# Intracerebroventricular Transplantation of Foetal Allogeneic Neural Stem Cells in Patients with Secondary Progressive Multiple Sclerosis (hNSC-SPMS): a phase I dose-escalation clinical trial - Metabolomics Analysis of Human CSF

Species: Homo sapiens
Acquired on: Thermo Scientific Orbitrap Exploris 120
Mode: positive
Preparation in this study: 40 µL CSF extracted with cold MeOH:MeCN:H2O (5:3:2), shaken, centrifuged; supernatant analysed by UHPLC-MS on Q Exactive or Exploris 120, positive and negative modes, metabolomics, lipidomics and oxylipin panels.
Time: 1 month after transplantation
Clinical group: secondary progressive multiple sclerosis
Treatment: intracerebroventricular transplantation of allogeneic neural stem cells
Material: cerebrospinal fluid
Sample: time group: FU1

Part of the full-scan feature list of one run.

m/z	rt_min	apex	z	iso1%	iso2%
90.5071	0.04	1.0e6	-	-	-
68.9935	0.05	1.0e6	-	-	-
159.9692	0.06	3.8e6	-	-	-
287.8889	0.06	1.2e6	-	-	-
89.5069	0.07	2.6e7	1	3	-
87.0042	0.07	3.2e6	-	-	-
118.5278	0.07	1.7e6	-	-	-
88.5092	0.07	1.5e6	-	-	-
112.5279	0.07	1.1e6	-	-	-
74.0964	0.56	1.2e6	1	3	-
81.5207	0.59	1.1e7	1	1	2
74.5306	0.59	6.4e6	-	-	-
102.0340	0.59	3.1e6	-	-	-
73.5318	0.60	4.9e7	1	0	-
90.5260	0.60	1.8e7	-	-	-
70.0126	0.60	5.8e6	-	-	-
79.0179	0.60	5.7e6	-	-	-
125.9864	0.60	4.3e6	1	4	-
94.5468	0.60	2.4e6	-	-	-
255.9390	0.60	2.4e6	1	13	13
129.0201	0.60	1.6e6	1	10	-
167.0128	0.60	1.5e6	-	-	-
239.9666	0.60	1.2e6	-	-	-
143.9968	0.60	1.1e6	-	-	-
82.0140	0.60	1.1e6	-	-	-
91.0277	0.60	9.2e5	-	-	-
82.5372	0.60	1.4e8	1	0	-
151.0353	0.60	2.8e7	1	5	15
94.0452	0.60	2.8e7	1	0	-
83.5360	0.60	2.2e7	-	-	-
83.0378	0.60	1.8e7	1	0	3
71.0291	0.60	1.6e7	1	1	1
128.0194	0.60	1.3e7	1	12	15
110.0089	0.60	7.6e6	1	11	13
83.0386	0.60	7.1e6	1	1	7
241.9996	0.60	6.2e6	1	22	29
102.5529	0.60	4.7e6	1	2	-
152.0361	0.60	3.5e6	1	9	5
265.0156	0.60	3.3e6	1	23	29
96.5529	0.60	3.0e6	-	-	-
223.9890	0.60	2.3e6	1	19	22
74.0334	0.60	1.6e6	-	-	-
71.5294	0.60	1.5e6	-	-	-
99.5313	0.60	1.1e6	-	-	-
95.0440	0.61	4.1e6	-	-	-
94.5457	0.61	3.8e6	-	-	-
100.0246	0.61	2.2e6	1	12	13
92.0402	0.61	1.9e6	-	-	-
72.0278	0.61	1.7e6	-	-	-
169.0458	0.61	9.8e5	1	9	13
91.0449	0.61	9.3e5	-	-	-
74.0323	0.61	4.9e6	-	-	-
123.0405	0.61	4.4e6	1	4	16
84.0377	0.61	1.1e6	-	-	-
89.5450	0.61	9.8e5	-	-	-
91.5425	0.62	1.5e6	-	-	-
147.1128	0.62	1.8e6	-	-	-
318.9374	0.63	1.3e6	1	25	24
204.9570	0.63	3.6e6	1	3	13
386.9249	0.63	9.9e5	1	34	27
272.9445	0.64	7.8e6	1	11	13
340.9319	0.64	4.2e6	1	12	13
408.9194	0.64	4.2e6	1	16	12
544.8945	0.64	2.8e6	-	-	-
612.8819	0.64	2.6e6	1	22	13
748.8569	0.64	1.9e6	1	34	15
816.8445	0.64	1.7e6	1	27	14
884.8317	0.64	1.2e6	1	28	14
476.9069	0.65	3.3e6	1	17	12
680.8694	0.65	2.2e6	1	26	16
759.8540	0.65	1.5e6	1	32	-
691.8666	0.65	1.5e6	1	25	-
725.8605	0.65	1.5e6	1	47	13
793.8477	0.65	1.4e6	1	43	14
657.8730	0.65	1.3e6	2	42	-
861.8351	0.65	1.1e6	1	45	13
827.8417	0.65	1.1e6	2	53	-
895.8290	0.65	9.5e5	1	39	-
430.9138	0.65	3.0e7	1	7	2
362.9264	0.65	2.7e7	1	6	2
498.9015	0.65	2.1e7	1	8	3
566.8889	0.65	1.7e7	1	9	3
634.8765	0.65	1.7e7	1	10	3
702.8640	0.65	1.6e7	1	10	3
770.8513	0.65	1.1e7	1	13	-
294.9390	0.65	8.9e6	1	5	-
838.8387	0.65	8.7e6	-	-	-
906.8263	0.65	5.5e6	-	-	-
736.8577	0.65	5.0e6	1	10	-
872.8325	0.65	2.8e6	1	16	-
600.8827	0.65	2.3e6	-	-	-
288.9221	0.65	2.2e6	1	5	-
446.8879	0.65	1.7e6	-	-	-
353.2663	0.65	1.6e6	1	20	-
940.8201	0.65	1.6e6	-	-	-
703.3656	0.65	1.5e6	2	107	-
424.8972	0.65	1.3e6	-	-	-
356.9097	0.65	1.3e6	-	-	-
492.8845	0.65	1.2e6	-	-	-
771.3529	0.65	1.2e6	2	122	-
737.3594	0.65	1.1e6	2	48	-
805.3468	0.65	9.9e5	1	14	-
676.8571	0.65	9.6e5	-	-	-
560.8718	0.65	8.9e5	-	-	-
226.9514	0.66	1.1e8	1	4	1
90.9768	0.66	3.2e7	1	1	-
158.9641	0.66	2.3e7	1	2	1
425.2148	0.66	6.0e6	1	22	3
242.9255	0.66	4.5e6	-	-	-
378.9004	0.66	1.7e6	-	-	-
220.9346	0.66	1.6e6	-	-	-
270.9777	0.66	1.3e6	-	-	-
514.8754	0.66	1.3e6	-	-	-
485.1127	0.66	1.2e6	1	32	24
833.8241	0.66	9.0e5	-	-	-
352.8976	0.66	8.8e6	-	-	-
135.0030	0.66	1.4e6	-	-	-
216.9227	0.66	4.2e7	1	2	33
342.8688	0.66	5.4e6	-	-	-
402.8245	0.66	5.1e6	-	-	-
400.8274	0.66	4.7e6	-	-	-
344.8659	0.66	3.7e6	-	-	-
232.8966	0.66	2.4e6	-	-	-
284.9101	0.66	2.2e6	-	-	-
219.0828	0.66	1.9e6	-	-	-
559.1316	0.66	1.4e6	1	42	37
189.1597	0.66	1.3e6	-	-	-
197.1009	0.66	1.1e6	-	-	-
234.8938	0.66	9.4e5	-	-	-
206.8939	0.67	1.2e7	-	-	-
208.8909	0.67	7.9e6	-	-	-
266.8496	0.67	5.6e6	-	-	-
392.7957	0.67	5.3e6	-	-	-
264.8525	0.67	5.1e6	-	-	-
274.8813	0.67	3.7e6	-	-	-
332.8400	0.67	3.4e6	-	-	-
334.8371	0.67	3.2e6	-	-	-
460.7832	0.67	2.8e6	-	-	-
276.8784	0.67	2.3e6	-	-	-
268.8466	0.67	1.7e6	-	-	-
148.9353	0.67	1.5e6	-	-	-
210.8880	0.67	1.2e6	-	-	-
222.8678	0.67	1.2e6	-	-	-
80.9479	0.67	2.7e7	-	-	-
82.9450	0.67	9.5e6	-	-	-
382.7669	0.67	6.0e6	-	-	-
324.8083	0.67	5.1e6	-	-	-
322.8112	0.67	4.2e6	-	-	-
440.7256	0.67	4.1e6	-	-	-
384.7639	0.67	3.9e6	-	-	-
380.7698	0.67	3.5e6	-	-	-
442.7226	0.67	3.3e6	-	-	-
498.6843	0.67	2.6e6	-	-	-
96.9219	0.67	2.6e6	-	-	-
500.6813	0.67	2.5e6	-	-	-
326.8053	0.67	2.4e6	-	-	-
438.7285	0.67	2.3e6	-	-	-
558.6400	0.67	1.9e6	-	-	-
556.6428	0.67	1.6e6	-	-	-
444.7196	0.67	1.5e6	-	-	-
386.7609	0.67	1.2e6	-	-	-
560.6370	0.67	1.1e6	-	-	-
256.8207	0.68	1.3e7	-	-	-
254.8237	0.68	1.0e7	-	-	-
314.7794	0.68	7.3e6	-	-	-
372.7380	0.68	6.8e6	-	-	-
258.8178	0.68	6.4e6	-	-	-
432.6937	0.68	6.0e6	-	-	-
430.6967	0.68	5.9e6	-	-	-
374.7351	0.68	5.8e6	-	-	-
196.8651	0.68	5.5e6	-	-	-
198.8621	0.68	5.0e6	-	-	-
312.7823	0.68	4.7e6	-	-	-
316.7765	0.68	4.4e6	-	-	-
490.6525	0.68	4.2e6	-	-	-
370.7410	0.68	3.8e6	-	-	-
138.9065	0.68	3.7e6	-	-	-
488.6555	0.68	3.7e6	-	-	-
434.6907	0.68	3.1e6	-	-	-
428.6996	0.68	2.7e6	-	-	-
548.6112	0.68	2.7e6	-	-	-
140.9035	0.68	2.6e6	-	-	-
606.5699	0.68	2.5e6	-	-	-
492.6496	0.68	2.5e6	-	-	-
608.5670	0.68	2.2e6	-	-	-
376.7321	0.68	2.1e6	-	-	-
550.6082	0.68	2.1e6	-	-	-
546.6142	0.68	2.0e6	-	-	-
782.4427	0.68	2.0e6	-	-	-
780.4456	0.68	1.7e6	-	-	-
604.5729	0.68	1.7e6	-	-	-
200.8592	0.68	1.6e6	-	-	-
318.7735	0.68	1.6e6	-	-	-
784.4400	0.68	1.5e6	-	-	-
486.6583	0.68	1.4e6	-	-	-
664.5287	0.68	1.3e6	-	-	-
260.8148	0.68	1.2e6	-	-	-
388.7120	0.68	1.2e6	-	-	-
272.7947	0.68	1.1e6	-	-	-
390.7091	0.68	1.0e6	-	-	-
552.6054	0.68	1.0e6	-	-	-
448.6677	0.68	9.9e5	-	-	-
494.6466	0.68	9.7e5	-	-	-
436.6878	0.68	9.6e5	-	-	-
446.6707	0.68	9.5e5	-	-	-
147.0764	0.68	1.7e7	1	5	-
169.0583	0.68	7.3e6	1	5	-
205.0681	0.68	5.1e6	-	-	-
191.0402	0.68	5.0e6	1	5	-
130.0499	0.68	4.2e6	-	-	-
175.1189	0.68	4.0e6	-	-	-
196.1179	0.68	3.1e6	-	-	-
494.8429	0.68	3.1e6	1	7	62
219.0265	0.68	2.9e6	1	5	-
492.8459	0.68	1.8e6	-	-	-
248.9989	0.68	1.1e6	-	-	-
670.7160	0.68	1.0e6	-	-	-
610.7603	0.68	9.6e5	-	-	-
203.0525	0.69	6.0e7	1	7	1
162.1124	0.69	3.1e7	1	7	-
104.1071	0.69	1.7e7	-	-	-
383.1160	0.69	3.7e6	1	15	-
318.9698	0.69	3.5e6	1	7	68
376.9285	0.69	2.6e6	1	7	102
188.1029	0.69	1.9e6	-	-	-
175.0576	0.69	1.4e6	-	-	-
120.0656	0.69	1.3e6	-	-	-
164.0294	0.69	9.2e5	-	-	-
114.0663	0.69	3.5e7	-	-	-
227.1250	0.69	1.3e7	1	9	-
76.0757	0.69	6.2e6	-	-	-
145.0496	0.69	9.2e5	-	-	-
132.0768	0.70	2.2e7	1	4	-
74.0601	0.70	1.3e7	-	-	-
136.0482	0.70	5.0e6	-	-	-
154.0587	0.70	2.4e6	-	-	-
249.1071	0.70	1.4e6	-	-	-
121.0721	0.70	6.1e6	-	-	-
181.0083	0.70	1.6e6	-	-	-
198.0873	0.71	1.6e6	-	-	-
215.0162	0.71	2.1e7	1	7	-
132.1019	0.71	1.2e7	1	6	-
118.0864	0.71	1.1e7	1	5	6
236.9981	0.71	9.1e6	-	-	-
182.0811	0.71	4.8e6	1	9	-
169.0356	0.71	4.7e6	-	-	-
247.0424	0.71	4.6e6	1	8	3
130.0500	0.71	3.8e6	1	5	-
261.0581	0.71	3.4e6	1	7	-
160.1332	0.71	2.7e6	-	-	-
86.0966	0.71	1.5e6	-	-	-
150.0583	0.71	1.4e6	-	-	-
262.1285	0.71	1.3e6	-	-	-
327.0799	0.71	1.2e6	-	-	-
212.1029	0.71	1.1e6	-	-	-
282.1196	0.71	1.0e6	-	-	-
218.1386	0.71	9.8e5	-	-	-
305.0979	0.71	9.6e5	-	-	-
144.1019	0.71	9.4e5	-	-	-
165.0546	0.71	9.4e5	-	-	-
158.1176	0.71	9.2e5	-	-	-
144.9822	0.71	8.9e5	-	-	-
166.0862	0.71	4.8e6	1	9	-
173.0784	0.71	2.4e6	1	6	-
217.1046	0.72	8.0e6	1	8	-
80.9479	0.72	1.6e6	-	-	-
195.1227	0.72	1.2e6	1	9	-
261.1309	0.74	1.4e6	1	11	-
172.9563	0.80	2.9e6	1	3	32
99.5124	0.81	1.3e6	-	-	-
172.9770	0.87	1.4e6	1	3	-
169.0356	0.90	1.6e6	-	-	-
215.0162	0.91	2.4e7	1	6	1
287.9801	0.91	8.1e6	1	7	7
438.9807	0.91	4.2e6	1	12	12
210.0609	0.91	2.2e6	-	-	-
371.1013	0.91	1.9e6	1	23	-
150.0584	0.91	1.6e6	-	-	-
129.0184	0.91	1.1e6	-	-	-
437.9729	0.91	1.0e6	-	-	-
242.9825	0.91	9.7e5	1	6	-
130.0500	0.92	2.1e6	1	5	-
182.0812	0.92	4.9e6	1	10	-
165.0546	0.92	9.4e5	1	10	-
172.9770	0.96	1.2e6	1	4	-
331.2844	0.98	1.7e6	-	-	-
132.1020	1.00	5.9e6	1	6	-
90.5260	1.13	8.9e5	-	-	-
404.2361	1.13	1.2e6	-	-	-
463.1309	1.19	9.1e5	1	30	-
87.0042	1.32	1.4e6	-	-	-
77.9988	1.38	1.0e6	-	-	-
100.5101	1.38	9.8e5	-	-	-
141.9586	1.40	3.7e6	-	-	-
158.9613	1.40	1.8e6	-	-	-
166.0863	1.44	3.3e6	-	-	-
99.5124	1.45	2.5e6	-	-	-
159.9692	1.58	1.5e6	1	4	-
74.0965	1.72	1.7e6	-	-	-
217.1046	1.73	2.2e6	1	8	-
195.1227	1.73	1.1e6	1	7	-
384.1151	1.74	1.1e6	1	13	-
181.0720	1.76	1.5e6	1	5	-
121.9663	1.77	1.5e6	-	-	-
261.1309	1.78	1.3e7	1	10	-
239.1489	1.78	1.2e7	1	11	-
185.1284	1.78	3.6e6	1	8	1
284.2068	1.78	3.5e6	1	12	-
207.1104	1.78	2.2e6	1	8	-
256.1755	1.78	2.1e6	-	-	-
205.0971	1.79	1.1e7	1	12	-
188.0706	1.79	1.0e7	1	11	-
305.1571	1.80	4.6e6	1	13	-
300.2017	1.80	4.3e6	1	12	-
283.1752	1.80	3.6e6	1	12	-
95.0606	1.80	2.3e6	1	4	-
328.2331	1.80	1.0e6	-	-	-
344.2280	1.80	3.4e6	1	15	-
349.1834	1.80	1.8e6	-	-	-
327.2014	1.80	1.1e6	-	-	-
388.2543	1.81	2.3e6	-	-	-
231.1203	1.81	1.2e6	-	-	-
130.1591	1.82	3.6e6	1	7	-
432.2804	1.82	1.1e6	-	-	-
891.5795	1.82	9.3e5	-	-	-
241.2036	1.83	2.1e6	-	-	-
114.0915	1.83	1.7e6	-	-	-
229.1046	1.84	1.8e6	-	-	-
197.1285	1.84	1.1e6	-	-	-
195.0876	1.84	9.8e5	-	-	-
180.0995	1.84	2.4e6	-	-	-
158.1176	1.84	1.1e6	-	-	-
202.0475	1.84	3.3e6	-	-	-
163.0390	1.84	2.0e6	-	-	-
215.1254	1.84	1.6e6	-	-	-
170.1175	1.85	2.0e6	-	-	-
156.1019	1.85	3.1e6	-	-	-
273.1309	1.86	2.2e6	-	-	-
278.2115	1.86	6.1e6	1	16	-
99.5124	1.86	1.6e6	-	-	-
98.5122	1.87	2.7e7	-	-	-
99.0138	1.87	1.8e6	-	-	-
89.5069	1.87	1.5e7	-	-	-
97.5146	1.87	1.6e6	-	-	-
260.1645	1.87	1.2e6	-	-	-
90.0085	1.87	9.0e5	-	-	-
131.9743	1.88	1.1e6	-	-	-
171.0992	1.89	2.4e6	1	5	-
99.5124	1.89	1.4e6	-	-	-
194.1151	1.89	3.2e7	1	9	-
172.1332	1.89	2.5e7	1	10	-
155.1067	1.89	2.2e6	-	-	-
173.1172	1.89	1.7e6	-	-	-
118.5278	1.89	1.2e6	-	-	-
109.1014	1.89	1.1e6	-	-	-
113.9638	1.90	5.7e6	1	3	5
110.0202	1.90	2.7e7	1	0	-
154.9902	1.90	5.6e6	1	5	-
273.1673	1.90	4.3e6	1	13	-
111.0204	1.90	3.9e6	-	-	-
425.2148	1.90	1.8e6	-	-	-
109.0226	1.90	1.6e6	-	-	-
251.1853	1.90	1.2e6	1	16	-
110.5218	1.91	2.3e6	-	-	-
274.1050	1.92	1.6e6	-	-	-
252.1231	1.92	1.3e6	-	-	-
112.0181	1.93	1.6e6	-	-	-
182.9851	1.94	8.1e6	1	5	6
403.2328	1.94	5.6e6	-	-	-
167.0554	1.94	5.2e6	1	3	7
149.0449	1.94	4.3e6	1	3	6
190.0714	1.94	2.5e6	1	6	5
208.1308	1.95	1.7e6	1	9	-
186.1488	1.95	1.3e6	1	8	-
331.2092	1.95	2.1e6	1	13	-
185.1148	1.96	6.0e6	1	9	-
163.1329	1.96	1.4e6	1	7	-
239.0890	1.96	8.7e5	-	-	-
257.1359	1.97	1.8e6	1	9	-
220.1308	1.97	1.2e6	-	-	-
229.1410	1.97	2.3e6	1	9	-
207.1590	1.97	9.1e5	-	-	-
114.0735	1.98	1.3e7	1	5	4
407.7558	1.98	1.2e6	-	-	-
233.0785	1.98	9.8e6	1	12	-
149.0597	1.98	1.2e6	-	-	-
274.2741	1.99	3.9e6	1	17	-
144.9822	1.99	1.9e7	1	5	49
216.1958	1.99	1.7e6	-	-	-
420.7639	2.00	9.0e5	2	56	-
222.1465	2.00	4.9e6	1	11	-
200.1645	2.00	4.0e6	1	13	-
244.1908	2.01	3.5e6	1	13	-
266.1727	2.01	1.7e6	-	-	-
405.2848	2.01	9.1e5	1	21	-
226.1802	2.01	3.9e6	1	13	-
427.2668	2.02	6.0e6	1	24	3
234.1465	2.02	1.0e6	-	-	-
387.2743	2.02	9.6e5	1	26	-
171.1492	2.02	9.1e5	-	-	-
